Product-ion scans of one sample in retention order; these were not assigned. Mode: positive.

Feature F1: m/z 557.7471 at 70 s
{"peaks": [[86.058,21],[116.067,11],[120.079,12],[127.088,14],[129.098,10],[139.085,10],[141.070,9],[143.080,18],[145.095,14],[155.079,11],[169.059,15],[171.079,14],[187.107,100],[188.119,9],[189.081,9],[244.133,15],[281.119,13],[289.164,9],[346.656,9],[357.176,42],[358.180,18],[373.162,11],[373.203,22],[427.688,12],[432.204,12],[432.707,9],[476.726,15],[555.262,9]]}

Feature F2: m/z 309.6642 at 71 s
{"peaks": [[84.081,11],[86.057,17],[86.098,12],[101.103,14],[102.042,10],[110.070,11],[120.079,89],[126.065,11],[127.088,16],[128.069,19],[129.100,11],[130.082,27],[147.109,11],[172.108,13],[177.099,100],[195.113,11],[205.101,13],[226.158,21],[244.164,16],[245.160,10],[246.168,16],[258.875,13],[261.144,11],[286.139,16],[287.137,10],[301.182,18],[303.086,64],[304.084,10]]}

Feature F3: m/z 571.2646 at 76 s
{"peaks": [[86.057,2],[112.084,3],[115.084,3],[116.068,3],[122.058,3],[127.084,5],[130.095,2],[140.079,5],[143.117,3],[155.080,5],[158.089,6],[167.079,16],[168.081,4],[171.074,9],[175.121,2],[191.130,2],[195.074,3],[215.082,2],[215.136,2],[224.092,2],[255.141,7],[269.159,2],[312.162,4],[419.186,5],[487.711,3],[539.284,6],[569.304,2],[571.264,100]]}

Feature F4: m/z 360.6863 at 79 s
{"peaks": [[84.078,27],[86.056,10],[86.093,9],[88.035,8],[93.046,7],[102.051,8],[110.070,100],[116.068,74],[118.084,18],[120.076,8],[129.098,44],[139.047,7],[143.080,7],[156.073,11],[156.085,9],[169.129,7],[170.057,10],[176.117,23],[181.061,14],[213.089,10],[226.120,9],[248.114,8],[253.124,9],[278.163,11],[289.158,32],[303.155,20],[352.173,8],[360.686,56]]}

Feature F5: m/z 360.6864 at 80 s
{"peaks": [[84.041,14],[84.080,18],[86.058,6],[110.069,88],[116.069,100],[120.056,6],[129.101,45],[146.063,5],[156.073,6],[162.101,6],[166.058,10],[176.119,17],[181.060,8],[182.094,5],[189.087,5],[223.152,7],[224.168,5],[239.145,7],[251.149,5],[268.166,5],[289.157,36],[299.102,5],[303.147,10],[312.157,8],[329.192,6],[351.677,7],[355.159,6],[360.687,77]]}

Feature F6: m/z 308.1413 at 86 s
{"peaks": [[84.043,45],[84.079,66],[86.094,12],[102.053,8],[104.051,55],[110.065,6],[129.100,100],[130.045,6],[130.106,9],[133.031,7],[135.088,6],[139.085,17],[150.056,24],[171.090,8],[177.102,8],[199.093,8],[205.094,16],[209.088,13],[211.108,11],[222.120,26],[223.109,8],[227.100,10],[240.130,39],[241.121,7],[247.105,10],[275.138,30],[284.140,68],[286.134,9]]}

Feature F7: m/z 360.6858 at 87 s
{"peaks": [[83.056,4],[84.043,14],[84.079,27],[86.095,9],[88.037,7],[110.069,70],[116.068,100],[129.100,52],[139.050,5],[155.079,5],[156.074,6],[176.116,11],[181.058,4],[209.092,4],[226.120,6],[234.123,4],[235.121,4],[251.150,6],[253.130,6],[289.157,38],[290.156,7],[303.152,21],[312.160,12],[336.125,6],[351.700,4],[355.156,8],[360.686,82]]}

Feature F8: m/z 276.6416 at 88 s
{"peaks": [[82.061,14],[83.058,7],[84.042,8],[86.093,6],[93.045,8],[95.056,7],[102.051,8],[110.069,100],[111.055,6],[128.070,11],[167.080,17],[169.131,6],[183.149,4],[184.073,5],[185.089,8],[209.114,16],[212.120,38],[213.084,10],[218.120,12],[227.112,26],[232.118,7],[251.155,5],[268.143,9]]}

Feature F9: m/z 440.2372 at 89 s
{"peaks": [[86.057,15],[86.095,16],[127.085,59],[143.080,21],[144.082,7],[153.065,8],[155.080,100],[156.082,13],[159.073,6],[171.071,17],[183.147,15],[212.134,8],[227.097,9],[228.106,6],[231.099,8],[240.170,22],[255.145,10],[268.184,8],[278.145,12],[284.124,6],[297.191,13],[325.179,14],[411.729,20],[414.698,6],[425.212,8],[431.242,8],[431.723,11],[440.234,17]]}

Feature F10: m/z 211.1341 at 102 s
{"peaks": [[78.970,52],[84.956,59],[93.060,32],[98.048,47],[100.076,32],[114.094,100],[120.079,89],[121.038,44],[121.080,39],[138.063,32],[140.001,30],[140.080,36],[151.069,39],[153.096,35],[154.084,38],[157.103,30],[158.085,26],[166.121,32],[167.060,41],[167.083,32],[168.078,67],[169.063,26],[175.125,44],[183.148,86],[188.054,38],[193.097,45],[194.112,42],[199.131,39]]}

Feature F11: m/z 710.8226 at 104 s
{"peaks": [[101.068,13],[102.049,14],[127.083,16],[143.077,10],[171.068,18],[244.126,17],[245.074,11],[276.055,12],[284.112,19],[300.110,13],[325.139,17],[412.162,11],[414.199,15],[542.159,11],[561.760,17],[568.292,10],[596.295,10],[611.190,11],[614.712,15],[625.784,11],[646.700,11],[646.794,92],[647.298,100],[647.791,12],[648.280,11],[708.780,14],[709.267,12],[710.816,46]]}

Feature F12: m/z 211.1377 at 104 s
{"peaks": [[84.955,8],[86.098,18],[96.078,12],[113.062,6],[120.010,7],[121.052,7],[126.054,8],[154.067,15],[165.104,7],[167.071,12],[171.057,9],[172.948,7],[175.115,6],[183.147,5],[184.155,7],[196.042,5],[204.128,11],[211.141,100]]}

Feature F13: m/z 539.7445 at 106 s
{"peaks": [[86.058,42],[86.094,24],[120.082,25],[127.048,35],[127.086,49],[129.097,27],[143.081,63],[155.078,82],[156.044,28],[167.082,41],[171.073,45],[172.072,29],[172.104,31],[193.094,25],[203.100,100],[227.104,31],[244.130,71],[268.087,28],[325.114,45],[336.122,24],[342.140,36],[361.179,28],[373.172,39],[414.199,25],[422.161,32],[445.206,32],[527.251,28],[535.260,27]]}

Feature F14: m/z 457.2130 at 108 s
{"peaks": [[86.058,40],[86.094,21],[127.087,22],[143.114,16],[169.098,11],[171.076,18],[181.096,27],[183.144,12],[197.127,12],[212.147,14],[227.138,32],[228.141,100],[229.153,28],[230.147,13],[245.113,75],[247.111,65],[248.105,11],[287.147,11],[325.152,11],[343.171,29],[344.132,11],[360.690,13],[362.164,11],[371.179,66],[371.681,14],[372.176,17],[382.686,16],[457.219,23]]}

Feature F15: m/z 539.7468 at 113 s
{"peaks": [[86.059,16],[86.094,21],[127.046,8],[127.083,15],[143.080,5],[143.117,9],[155.079,6],[171.074,11],[172.071,6],[181.096,5],[203.101,15],[217.118,9],[226.117,15],[227.136,7],[258.108,6],[259.090,10],[313.145,6],[314.164,6],[329.108,9],[347.114,9],[356.139,8],[373.169,100],[374.181,7],[396.224,8],[416.218,6],[442.214,6],[457.203,8],[527.253,7]]}

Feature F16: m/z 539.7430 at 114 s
{"peaks": [[84.040,6],[86.058,9],[115.083,11],[127.087,9],[143.079,7],[143.116,12],[155.078,4],[171.076,6],[172.072,5],[173.052,5],[198.123,5],[226.117,16],[241.079,8],[244.127,6],[258.105,8],[259.095,4],[276.115,4],[356.149,5],[373.170,100],[374.173,16]]}

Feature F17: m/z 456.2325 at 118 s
{"peaks": [[86.058,17],[86.096,21],[102.053,8],[120.079,17],[127.083,42],[141.063,14],[143.116,22],[155.079,14],[160.065,9],[171.074,20],[175.118,10],[185.160,8],[226.126,13],[244.120,20],[245.113,35],[247.103,15],[247.139,12],[284.146,9],[286.142,22],[286.175,8],[287.147,8],[317.131,10],[343.187,13],[371.178,100],[371.684,21],[383.168,10],[390.701,11],[454.254,9]]}

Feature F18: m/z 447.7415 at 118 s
{"peaks": [[84.042,100],[86.058,54],[102.056,60],[110.070,63],[112.096,34],[127.084,46],[129.102,42],[130.046,84],[141.102,32],[147.073,69],[147.116,19],[155.077,80],[159.062,18],[172.110,33],[181.132,22],[214.128,32],[227.137,28],[244.124,41],[259.109,20],[263.154,24],[271.130,20],[282.108,19],[293.176,20],[301.146,26],[326.179,39],[367.175,29],[384.195,20],[399.209,23]]}

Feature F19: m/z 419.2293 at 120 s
{"peaks": [[86.093,22],[120.080,18],[127.084,43],[129.100,18],[130.047,12],[136.075,13],[141.101,13],[143.078,16],[155.077,46],[171.075,32],[172.108,13],[183.151,12],[187.104,100],[188.105,20],[197.101,56],[198.111,14],[214.107,16],[214.127,22],[215.131,13],[241.120,15],[244.129,65],[245.128,19],[251.142,13],[274.103,14],[318.167,27],[326.184,15],[396.229,18],[417.651,16]]}

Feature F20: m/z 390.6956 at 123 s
{"peaks": [[86.095,43],[102.055,25],[110.071,15],[120.075,16],[127.084,100],[129.101,14],[130.050,15],[148.076,11],[149.074,11],[155.080,58],[156.078,29],[158.086,14],[166.056,11],[171.071,30],[182.136,23],[183.138,11],[195.137,20],[203.101,61],[213.086,14],[225.120,16],[233.089,16],[252.130,14],[260.122,23],[261.113,11],[268.122,28],[325.150,15],[339.202,23],[341.121,14]]}

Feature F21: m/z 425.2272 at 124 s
{"peaks": [[84.041,21],[86.058,65],[86.095,34],[101.067,21],[127.084,40],[129.066,15],[129.097,22],[139.086,30],[143.080,34],[143.115,15],[155.079,54],[171.074,45],[187.107,38],[197.125,19],[215.136,92],[226.117,20],[233.129,34],[309.157,15],[311.183,23],[312.160,14],[318.166,24],[363.198,100],[363.695,24],[366.696,48],[367.187,32],[368.203,24],[385.207,20],[425.225,46]]}

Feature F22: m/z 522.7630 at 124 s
{"peaks": [[84.043,15],[84.078,28],[86.059,8],[86.095,100],[102.052,11],[120.079,9],[127.084,10],[129.100,43],[131.115,14],[148.059,28],[157.094,9],[185.089,16],[187.105,14],[235.089,27],[239.144,11],[240.133,22],[242.146,15],[244.130,9],[314.133,14],[332.142,95],[333.146,24],[356.186,17],[356.684,12],[357.175,24],[373.167,9],[391.726,19],[472.242,15],[522.759,12]]}

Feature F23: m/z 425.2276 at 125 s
{"peaks": [[84.042,52],[84.078,37],[86.058,74],[86.094,51],[101.069,16],[110.070,45],[127.083,30],[129.063,18],[129.100,44],[143.079,15],[155.079,54],[171.074,53],[187.104,45],[197.124,19],[215.138,84],[228.136,15],[233.131,25],[240.133,18],[247.110,17],[268.129,22],[284.157,18],[318.161,22],[340.203,19],[363.199,100],[363.698,24],[366.692,39],[391.207,21],[425.234,46]]}

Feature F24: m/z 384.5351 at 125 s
{"peaks": [[84.042,26],[86.060,6],[86.093,14],[101.068,18],[110.069,100],[111.070,6],[130.048,7],[155.090,33],[156.093,6],[166.060,9],[183.144,6],[199.107,9],[207.124,10],[211.145,8],[217.117,28],[229.153,14],[235.116,13],[237.124,8],[249.094,14],[259.133,14],[266.124,20],[270.818,8],[296.159,16],[314.165,6],[315.151,32],[363.176,61],[363.676,22],[364.177,8]]}

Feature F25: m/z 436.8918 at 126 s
{"peaks": [[84.078,18],[86.058,49],[86.094,69],[102.059,8],[110.068,15],[112.086,9],[115.084,15],[127.084,14],[143.077,18],[155.080,13],[158.090,12],[171.075,13],[197.103,9],[209.117,27],[242.115,10],[282.151,8],[303.176,12],[342.196,24],[342.698,9],[362.177,14],[390.684,25],[399.200,15],[416.222,100],[417.227,27],[430.895,12],[431.222,9],[433.229,18],[436.892,12]]}

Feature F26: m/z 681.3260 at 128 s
{"peaks": [[84.042,6],[127.084,14],[143.081,10],[155.080,12],[171.074,16],[187.106,18],[188.106,6],[197.103,11],[214.129,17],[215.137,71],[216.137,5],[228.133,6],[244.128,8],[268.125,6],[272.123,5],[300.114,5],[357.176,15],[454.228,17],[454.714,5],[455.213,32],[456.220,10],[503.241,10],[513.242,7],[556.277,6],[559.768,7],[641.295,11],[678.331,8],[681.325,100]]}

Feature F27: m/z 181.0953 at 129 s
{"peaks": [[84.049,1],[97.965,1],[98.079,1],[125.068,15],[138.063,1],[139.046,1],[145.055,1],[153.098,2],[159.969,1],[165.094,1],[175.099,1],[181.095,100]]}

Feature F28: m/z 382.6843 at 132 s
{"peaks": [[84.042,17],[84.078,24],[102.053,22],[110.069,26],[120.078,13],[129.099,16],[130.086,10],[147.110,13],[155.092,9],[167.079,36],[178.049,8],[185.091,15],[195.075,27],[196.059,36],[213.086,10],[217.129,21],[226.153,10],[244.163,100],[245.125,9],[245.166,14],[259.073,33],[264.132,12],[277.081,11],[341.680,37],[342.176,12],[350.685,16],[363.174,20],[363.678,10]]}

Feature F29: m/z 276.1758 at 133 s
{"peaks": [[84.080,30],[86.094,100],[88.037,6],[91.052,7],[98.057,6],[100.073,6],[103.052,18],[110.070,19],[116.066,13],[120.078,94],[121.082,9],[123.045,5],[129.100,58],[130.070,6],[130.086,13],[136.075,6],[147.112,13],[187.138,5],[194.090,5],[196.094,6],[207.084,5],[226.152,24],[233.161,7],[235.166,9],[244.167,64],[245.124,10],[272.162,6],[273.165,5]]}

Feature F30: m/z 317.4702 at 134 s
{"peaks": [[84.079,100],[86.094,45],[87.098,4],[101.104,6],[112.085,6],[115.083,5],[120.079,6],[129.100,100],[130.103,7],[132.100,14],[138.126,4],[157.105,11],[183.147,26],[185.100,6],[201.123,6],[211.142,8],[219.133,8],[228.166,12],[239.150,6],[256.167,7],[300.200,4],[309.217,5],[314.213,5]]}

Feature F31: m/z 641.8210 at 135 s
{"peaks": [[84.080,8],[86.094,9],[101.068,9],[110.068,17],[127.085,9],[129.101,11],[155.090,13],[166.058,11],[171.071,10],[207.122,11],[217.115,34],[235.118,22],[241.110,11],[252.078,11],[266.124,12],[269.104,41],[314.170,100],[315.172,15],[363.175,12],[380.168,7],[397.163,22],[485.238,21],[485.742,13],[533.759,13],[534.262,7],[638.346,13],[639.348,8],[641.819,65]]}

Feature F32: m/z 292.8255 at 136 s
{"peaks": [[84.042,22],[84.079,100],[86.095,14],[101.104,18],[102.053,9],[104.051,12],[110.068,9],[112.085,5],[120.078,89],[129.099,48],[130.086,23],[141.097,7],[147.111,43],[157.131,6],[167.085,13],[168.096,7],[177.101,8],[181.131,11],[209.126,5],[214.128,5],[217.132,9],[222.122,5],[240.131,29],[241.121,6],[244.163,87],[245.126,6],[245.159,7],[258.138,10]]}

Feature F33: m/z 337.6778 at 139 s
{"peaks": [[84.043,9],[86.094,5],[130.048,20],[136.074,14],[143.115,72],[144.119,7],[147.075,24],[171.110,18],[227.101,13],[233.126,19],[244.128,100],[245.131,11],[261.122,15],[268.164,5]]}

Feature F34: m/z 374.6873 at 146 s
{"peaks": [[84.041,8],[84.078,14],[86.094,8],[102.053,10],[104.052,6],[110.068,6],[116.067,8],[120.079,21],[122.058,6],[129.100,19],[130.085,6],[132.101,5],[147.111,18],[167.080,55],[168.083,6],[185.089,41],[215.082,5],[217.131,19],[226.154,13],[233.093,34],[243.079,5],[244.163,100],[245.127,7],[245.143,7],[245.166,8],[261.093,4]]}

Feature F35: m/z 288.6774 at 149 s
{"peaks": [[83.058,4],[86.094,23],[110.069,100],[111.072,6],[116.069,63],[138.064,5],[178.132,26],[223.153,36],[224.156,5],[251.148,39],[252.151,8]]}

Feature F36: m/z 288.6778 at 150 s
{"peaks": [[83.059,6],[86.094,22],[95.059,5],[110.069,100],[116.069,70],[138.064,5],[178.132,25],[223.154,40],[224.156,4],[251.148,34]]}

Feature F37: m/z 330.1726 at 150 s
{"peaks": [[84.042,15],[84.077,6],[86.095,11],[102.054,13],[110.070,4],[116.067,9],[120.079,35],[129.100,7],[130.047,13],[141.100,11],[143.116,36],[148.059,25],[169.095,12],[169.132,9],[171.111,28],[174.125,6],[194.122,15],[217.132,43],[218.133,7],[225.096,6],[227.101,13],[229.153,6],[245.114,100],[246.127,8],[268.164,33],[316.165,9]]}

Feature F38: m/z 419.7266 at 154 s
{"peaks": [[86.093,6],[120.079,10],[127.084,11],[133.059,7],[155.080,27],[183.147,16],[213.085,13],[217.132,17],[218.135,5],[230.112,100],[231.116,11],[240.169,4],[245.127,14],[252.133,8],[337.221,38],[338.229,7],[365.217,29],[366.222,9],[399.202,13]]}

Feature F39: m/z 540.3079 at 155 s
{"peaks": [[86.095,20],[126.053,5],[141.101,7],[155.116,13],[183.111,8],[183.148,12],[195.112,5],[200.138,67],[201.141,7],[211.142,6],[215.137,100],[216.141,12],[228.133,21],[272.160,5],[294.180,6],[308.195,8],[316.185,8],[336.155,5],[391.233,4],[409.245,7],[417.737,8],[418.239,5],[537.304,6]]}

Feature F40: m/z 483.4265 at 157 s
{"peaks": [[84.067,5],[86.120,14],[116.102,15],[120.112,5],[126.091,5],[169.179,7],[183.200,25],[195.168,5],[197.183,5],[211.203,15],[215.200,100],[216.204,9],[308.284,6],[316.276,6],[316.782,4],[367.320,4],[409.360,5],[417.863,7],[421.398,4]]}

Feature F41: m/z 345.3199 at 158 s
{"peaks": [[83.083,6],[86.120,23],[110.101,100],[111.103,5],[116.102,25],[138.104,7],[166.108,8],[178.184,31],[179.188,5],[183.201,8],[206.187,8],[217.209,5],[223.218,49],[224.224,6],[229.220,69],[230.221,7],[233.207,4],[251.222,82],[252.225,7]]}

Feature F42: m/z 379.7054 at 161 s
{"peaks": [[84.043,25],[86.093,20],[102.050,29],[116.068,21],[118.082,95],[119.089,13],[120.079,55],[128.102,17],[129.097,27],[143.115,54],[151.088,13],[169.097,18],[171.110,30],[183.113,18],[197.123,13],[199.117,20],[217.131,98],[227.102,58],[229.118,38],[229.153,26],[245.126,91],[247.130,15],[268.165,66],[316.164,13],[326.173,15],[342.166,14],[344.181,100],[345.187,18]]}

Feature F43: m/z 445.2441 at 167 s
{"peaks": [[86.094,10],[120.079,13],[127.085,12],[136.074,100],[137.077,10],[155.080,17],[183.148,4],[217.132,23],[218.134,5],[229.154,66],[230.156,7],[235.143,67],[236.145,11],[245.126,20],[263.138,19],[264.139,5],[286.175,16],[337.222,5],[360.193,6],[383.229,64],[384.231,12],[399.203,37],[400.204,8]]}

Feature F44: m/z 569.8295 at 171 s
{"peaks": [[86.094,74],[101.069,18],[110.068,21],[116.069,38],[120.079,65],[132.102,34],[136.072,19],[171.146,35],[181.097,19],[195.106,19],[197.127,23],[199.111,22],[199.143,25],[217.134,37],[226.118,22],[227.103,31],[229.155,100],[230.112,50],[231.114,17],[243.132,17],[245.120,78],[342.181,26],[358.197,44],[360.192,26],[412.224,16],[455.266,28],[456.269,15],[472.290,21]]}

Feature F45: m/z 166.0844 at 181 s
{"peaks": [[84.956,13],[120.078,100],[121.080,8],[124.083,6],[125.983,7],[126.109,6],[139.121,5],[149.061,4],[154.060,5],[166.082,10]]}

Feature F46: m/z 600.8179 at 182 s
{"peaks": [[86.095,97],[110.091,19],[120.077,38],[136.072,19],[212.139,15],[217.133,35],[229.154,100],[233.136,24],[235.148,26],[244.128,25],[245.119,18],[286.179,22],[294.138,16],[324.137,14],[324.224,17],[326.209,15],[343.169,20],[344.183,16],[383.222,92],[384.234,50],[399.206,25],[411.224,70],[412.225,20],[455.268,16],[479.802,14],[530.305,17],[574.292,26],[583.315,22]]}

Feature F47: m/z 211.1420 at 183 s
{"peaks": [[83.084,7],[86.092,6],[95.083,9],[98.043,6],[98.061,15],[107.038,7],[117.053,6],[122.078,7],[139.084,6],[140.141,9],[144.077,9],[154.069,10],[155.078,10],[155.151,6],[211.141,100]]}

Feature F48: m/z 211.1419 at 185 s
{"peaks": [[86.094,32],[98.057,8],[125.984,7],[126.034,8],[131.971,7],[139.043,12],[153.068,8],[167.049,7],[172.087,6],[211.143,100]]}

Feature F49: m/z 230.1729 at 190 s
{"peaks": [[86.094,65],[97.103,8],[117.071,8],[121.099,9],[123.088,6],[132.100,100],[133.108,7],[149.085,8],[181.089,13],[184.154,6],[193.034,8],[203.120,12],[212.160,6]]}

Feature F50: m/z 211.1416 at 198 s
{"peaks": [[86.094,27],[98.058,24],[100.015,8],[100.072,5],[114.088,9],[115.084,9],[123.111,8],[129.934,6],[133.075,6],[138.122,7],[139.110,6],[140.133,6],[148.971,6],[149.007,10],[154.072,10],[155.075,6],[155.151,10],[167.061,6],[169.070,4],[175.146,6],[180.031,11],[183.146,6],[188.019,9],[194.124,12],[211.142,100]]}

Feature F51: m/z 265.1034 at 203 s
{"peaks": [[100.041,11],[115.980,9],[145.103,8],[153.072,10],[159.114,14],[161.090,8],[163.090,9],[168.095,8],[169.088,8],[172.030,10],[177.122,10],[187.011,9],[191.038,10],[197.113,17],[206.113,24],[209.119,8],[215.116,32],[223.116,9],[224.125,48],[227.181,8],[232.126,8],[233.130,22],[234.131,14],[242.132,37],[243.140,9],[251.148,8],[257.128,8],[265.105,100]]}

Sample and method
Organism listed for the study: Homo sapiens
Acquired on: maXis
Sample: extract: SPE, 100% methanol elution; method: C18 reverse phase, positive ESI, maXis Impact HD; setting: anaerobic; medium: brain heart infusion broth; material: culture supernatant; strain: Clostridiales bacterium Strain 3 1 39B/D5
Dataset: HMP cultures full set
Keywords: bacteria, cultures, gut
Repository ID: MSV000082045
